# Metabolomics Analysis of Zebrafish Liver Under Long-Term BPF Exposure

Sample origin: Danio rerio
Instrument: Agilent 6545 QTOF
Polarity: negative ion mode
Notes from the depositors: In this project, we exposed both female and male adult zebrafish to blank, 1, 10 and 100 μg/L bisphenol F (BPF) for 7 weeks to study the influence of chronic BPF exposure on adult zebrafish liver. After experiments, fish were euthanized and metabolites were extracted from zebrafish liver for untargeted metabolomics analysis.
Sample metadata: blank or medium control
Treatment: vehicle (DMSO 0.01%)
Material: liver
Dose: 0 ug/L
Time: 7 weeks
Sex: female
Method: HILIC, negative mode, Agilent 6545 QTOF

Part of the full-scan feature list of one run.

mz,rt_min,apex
208.9,3.06,4.7e2
340.0,3.06,4.7e2
335.9,3.06,4.6e2
336.9,3.08,2.1e3
237.1,3.09,7.6e2
414.9,3.13,5.9e2
311.2,3.14,7.4e2
343.1,3.16,1.2e3
211.0,3.16,5.6e2
111.0,3.18,1.3e3
196.0,3.21,6.2e3
384.0,3.21,5.8e2
396.9,3.23,4.9e2
210.0,3.24,9.9e3
143.1,3.26,5.0e2
97.0,3.28,6.4e2
197.0,3.32,8.3e2
103.0,3.32,6.0e2
305.0,3.34,1.9e3
474.8,3.34,4.7e2
157.1,3.37,6.3e2
97.0,3.39,7.8e2
89.0,3.42,1.1e4
218.1,3.42,6.2e3
400.1,3.42,5.8e2
157.1,3.42,5.0e2
135.0,3.42,5.0e2
392.1,3.46,1.8e3
166.1,3.49,2.7e3
389.1,3.51,8.5e2
250.1,3.51,6.9e2
87.0,3.52,4.7e2
145.0,3.54,7.7e2
73.0,3.54,6.1e2
97.0,3.57,6.1e2
169.0,3.59,1.5e4
311.1,3.59,5.4e2
177.0,3.61,1.1e3
154.9,3.61,5.0e2
369.1,3.62,5.0e2
